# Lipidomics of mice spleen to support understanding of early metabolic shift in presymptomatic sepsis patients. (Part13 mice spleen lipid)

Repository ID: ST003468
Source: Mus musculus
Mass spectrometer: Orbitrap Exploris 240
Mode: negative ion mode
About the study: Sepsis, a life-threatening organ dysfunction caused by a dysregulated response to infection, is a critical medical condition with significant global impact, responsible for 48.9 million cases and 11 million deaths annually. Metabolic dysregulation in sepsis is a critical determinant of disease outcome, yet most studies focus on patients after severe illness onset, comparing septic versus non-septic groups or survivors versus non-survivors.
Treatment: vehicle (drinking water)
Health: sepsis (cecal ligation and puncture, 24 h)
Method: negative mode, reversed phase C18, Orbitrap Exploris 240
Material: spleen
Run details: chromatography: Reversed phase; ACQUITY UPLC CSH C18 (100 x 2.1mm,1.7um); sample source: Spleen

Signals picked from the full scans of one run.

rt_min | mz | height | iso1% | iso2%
2.02 | 678.062 | 3.4e5 | 57 | -
2.02 | 664.063 | 3.4e5 | - | -
2.02 | 610.267 | 3.3e5 | - | -
2.02 | 560.134 | 2.8e5 | - | -
2.02 | 697.018 | 2.2e5 | 68 | -
2.02 | 618.057 | 2.0e5 | - | -
2.02 | 703.021 | 1.8e5 | - | -
2.02 | 642.138 | 1.6e5 | - | -
2.03 | 720.011 | 7.9e5 | 64 | 85
2.03 | 730.039 | 5.9e5 | 50 | 42
2.03 | 679.025 | 3.5e5 | - | -
2.03 | 709.019 | 3.2e5 | 45 | -
2.03 | 933.337 | 3.2e5 | - | -
2.03 | 548.297 | 2.6e5 | - | -
2.03 | 627.103 | 2.2e5 | - | -
2.03 | 704.007 | 2.2e5 | - | -
2.03 | 1183.171 | 1.9e5 | 90 | -
2.03 | 1222.175 | 1.4e5 | - | -
2.04 | 327.233 | 7.8e5 | - | -
2.04 | 668.032 | 4.8e5 | 56 | -
2.04 | 693.035 | 3.5e5 | - | -
2.04 | 693.135 | 2.8e5 | - | -
2.04 | 649.089 | 1.9e5 | - | -
2.04 | 694.110 | 1.9e5 | - | -
2.04 | 954.261 | 1.8e5 | - | -
2.04 | 696.018 | 1.7e5 | - | -
2.04 | 447.064 | 1.6e5 | - | -
2.05 | 889.369 | 6.1e5 | 78 | 51
2.05 | 707.018 | 2.1e5 | - | -
2.05 | 708.019 | 1.9e5 | - | -
2.06 | 523.062 | 8.2e5 | 53 | 39
2.06 | 711.020 | 1.5e5 | - | -
2.07 | 727.105 | 2.6e5 | 50 | -
2.07 | 694.035 | 1.5e5 | - | -
2.07 | 474.192 | 1.5e5 | - | -
2.07 | 762.057 | 1.4e5 | - | -
2.08 | 702.000 | 2.3e5 | 68 | -
2.08 | 684.079 | 1.8e5 | - | -
2.08 | 712.027 | 1.5e5 | - | -
2.09 | 637.052 | 3.5e5 | 34 | 33
2.10 | 683.079 | 2.3e5 | - | -
2.12 | 577.085 | 7.2e5 | 45 | 29
2.12 | 256.955 | 6.4e5 | - | -
2.12 | 219.845 | 3.9e5 | - | -
2.12 | 596.009 | 3.3e5 | 54 | 54
2.12 | 221.842 | 2.8e5 | - | -
2.12 | 341.049 | 2.5e5 | - | -
2.12 | 299.002 | 2.0e5 | - | -
2.12 | 585.981 | 1.9e5 | 38 | 79
2.12 | 207.837 | 1.9e5 | - | -
2.12 | 205.840 | 1.8e5 | - | -
2.13 | 210.950 | 7.4e5 | - | -
2.13 | 493.242 | 2.9e5 | 28 | -
2.13 | 606.038 | 1.7e5 | 36 | -
2.13 | 215.868 | 1.7e5 | - | -
2.14 | 494.105 | 5.1e5 | 20 | -
2.14 | 477.140 | 1.7e5 | - | -
2.14 | 517.241 | 1.4e5 | - | -
2.15 | 595.101 | 1.3e6 | 56 | 35
2.15 | 671.099 | 7.3e5 | 61 | 42
2.15 | 523.062 | 6.1e5 | 49 | 32
2.15 | 458.128 | 2.7e5 | 26 | -
2.15 | 465.166 | 1.6e5 | - | -
2.16 | 495.221 | 3.2e5 | 35 | -
2.16 | 434.872 | 2.5e5 | - | -
2.16 | 740.124 | 1.5e5 | 30 | -
2.17 | 507.121 | 1.3e6 | 44 | 30
2.17 | 297.153 | 6.1e5 | 17 | -
2.17 | 474.192 | 4.1e5 | 40 | -
2.17 | 277.184 | 4.0e5 | - | -
2.17 | 604.150 | 3.5e5 | 27 | -
2.17 | 672.137 | 3.5e5 | 22 | -
2.17 | 291.200 | 2.9e5 | 14 | -
2.17 | 429.195 | 2.7e5 | 33 | -
2.17 | 502.859 | 2.3e5 | - | -
2.17 | 309.174 | 2.2e5 | - | -
2.17 | 570.846 | 1.8e5 | - | -
2.17 | 305.216 | 1.7e5 | - | -
2.17 | 575.196 | 1.5e5 | 34 | -
2.18 | 325.184 | 1.4e6 | 20 | 4
2.18 | 304.914 | 1.2e6 | - | -
2.18 | 421.226 | 8.5e5 | 22 | -
2.18 | 339.200 | 7.0e5 | 22 | 4
2.18 | 752.510 | 5.1e5 | 42 | 15
2.18 | 265.148 | 4.5e5 | 15 | -
2.18 | 735.520 | 3.8e5 | 44 | -
2.18 | 365.246 | 3.0e5 | - | -
2.18 | 683.504 | 2.9e5 | 45 | -
2.18 | 785.426 | 2.8e5 | 73 | 105
2.18 | 293.179 | 2.4e5 | 20 | -
2.18 | 784.426 | 2.2e5 | - | -
2.18 | 320.886 | 1.9e5 | - | -
2.18 | 248.900 | 1.9e5 | - | -
2.18 | 781.427 | 1.6e5 | 52 | 76
2.18 | 357.013 | 1.6e5 | 30 | -
2.18 | 789.429 | 1.5e5 | - | -
2.20 | 446.242 | 8.7e5 | 21 | -
2.20 | 417.244 | 6.3e5 | 25 | 13
2.20 | 429.266 | 2.6e5 | 27 | -
2.20 | 513.226 | 1.7e5 | - | -
2.21 | 464.163 | 6.3e5 | - | -
2.21 | 803.397 | 3.5e5 | 64 | 72
2.21 | 373.045 | 2.8e5 | 39 | 23
2.21 | 801.399 | 2.7e5 | 74 | -
2.21 | 235.926 | 2.3e5 | - | -
2.21 | 542.179 | 2.2e5 | - | -
2.21 | 466.160 | 2.2e5 | - | -
2.21 | 310.870 | 1.6e5 | - | -
2.22 | 221.025 | 3.1e5 | - | -
2.22 | 458.127 | 3.0e5 | 18 | -
2.22 | 431.032 | 2.4e5 | 31 | 19
2.22 | 452.139 | 2.2e5 | - | -
2.22 | 465.207 | 2.1e5 | 26 | -
2.22 | 249.978 | 1.9e5 | - | -
2.22 | 449.043 | 1.8e5 | - | -
2.24 | 202.079 | 1.3e6 | 13 | -
2.24 | 303.233 | 8.4e5 | 20 | -
2.24 | 494.105 | 6.0e5 | 21 | 11
2.24 | 300.026 | 4.6e5 | - | -
2.24 | 561.055 | 3.1e5 | 31 | -
2.24 | 859.346 | 2.9e5 | - | -
2.24 | 860.346 | 2.8e5 | 45 | -
2.24 | 301.023 | 2.3e5 | - | -
2.24 | 1044.173 | 1.9e5 | - | -
2.24 | 1043.170 | 1.7e5 | - | -
2.24 | 517.241 | 1.6e5 | - | -
2.25 | 584.078 | 6.6e5 | 49 | 35
2.25 | 666.005 | 5.4e5 | 45 | 30
2.25 | 717.104 | 3.3e5 | 61 | 45
2.25 | 680.058 | 2.5e5 | 54 | -
2.25 | 655.064 | 1.8e5 | - | -
2.25 | 464.075 | 1.8e5 | - | -
2.25 | 466.071 | 1.5e5 | - | -
2.26 | 637.050 | 1.1e6 | 60 | 35
2.26 | 655.976 | 8.1e5 | 45 | 59
2.26 | 493.242 | 3.5e5 | 27 | -
2.27 | 785.092 | 1.1e6 | 58 | -
2.27 | 707.076 | 6.0e5 | 58 | 75
2.27 | 734.095 | 5.2e5 | 60 | 48
2.27 | 645.947 | 3.0e5 | 52 | 95
2.27 | 591.118 | 2.8e5 | 35 | -
2.27 | 537.114 | 2.1e5 | 44 | 39
2.27 | 711.075 | 1.7e5 | - | -
2.28 | 670.030 | 3.5e5 | 57 | -
2.28 | 816.021 | 3.1e5 | 76 | 56
2.28 | 573.090 | 1.9e5 | 47 | 65
2.29 | 672.005 | 1.0e6 | 47 | 66
2.29 | 787.066 | 9.5e5 | 59 | 52
2.29 | 210.950 | 7.7e5 | - | -
2.29 | 805.993 | 6.6e5 | 59 | 85
2.29 | 682.034 | 4.7e5 | - | -
2.29 | 221.842 | 2.9e5 | - | -
2.29 | 683.056 | 2.9e5 | 40 | 36
2.29 | 299.002 | 2.5e5 | - | -
2.29 | 795.964 | 1.8e5 | 72 | 103
2.29 | 215.868 | 1.8e5 | - | -
2.29 | 600.110 | 1.7e5 | 36 | -
2.29 | 681.095 | 1.4e5 | 48 | -
2.30 | 256.955 | 6.2e5 | - | -
2.30 | 219.845 | 4.7e5 | - | -
2.30 | 663.973 | 3.5e5 | 45 | 39
2.30 | 341.049 | 2.3e5 | 16 | -
2.30 | 660.001 | 2.3e5 | 61 | -
2.30 | 205.840 | 1.9e5 | - | -
2.30 | 207.837 | 1.7e5 | - | -
2.31 | 661.977 | 3.1e5 | 59 | -
2.34 | 608.987 | 7.8e5 | 49 | 98
2.34 | 464.314 | 7.4e5 | 36 | -
2.34 | 627.067 | 5.6e5 | - | -
2.34 | 534.119 | 3.7e5 | - | -
2.34 | 535.116 | 2.9e5 | - | -
2.35 | 549.089 | 1.3e6 | 48 | 63
2.35 | 417.072 | 1.1e6 | 23 | -
2.35 | 948.196 | 8.2e5 | 70 | -
2.35 | 203.074 | 6.8e5 | - | -
2.35 | 947.196 | 6.7e5 | - | -
2.35 | 1012.127 | 6.2e5 | 89 | 77
2.35 | 645.072 | 6.1e5 | - | -
2.35 | 544.038 | 6.1e5 | 45 | -
2.35 | 645.992 | 5.8e5 | 58 | 63
2.35 | 371.065 | 5.7e5 | - | -
2.35 | 591.137 | 5.6e5 | - | -
2.35 | 201.071 | 5.4e5 | - | -
2.35 | 553.010 | 5.0e5 | - | -
2.35 | 551.147 | 4.6e5 | - | -
2.35 | 372.901 | 4.0e5 | - | -
2.35 | 633.000 | 3.5e5 | - | -
2.35 | 593.097 | 3.0e5 | - | -
2.35 | 637.001 | 3.0e5 | - | -
2.35 | 607.008 | 2.5e5 | - | -
2.35 | 227.494 | 2.1e5 | - | -
2.37 | 525.111 | 8.9e5 | 55 | -
2.37 | 594.014 | 6.7e5 | 36 | -
2.37 | 583.986 | 6.6e5 | 37 | -
2.37 | 635.002 | 5.7e5 | - | -
2.37 | 551.012 | 5.6e5 | - | -
2.37 | 619.015 | 5.0e5 | 63 | -
2.37 | 621.958 | 4.6e5 | - | -
2.37 | 632.000 | 3.2e5 | - | -
2.37 | 445.085 | 2.7e5 | - | -
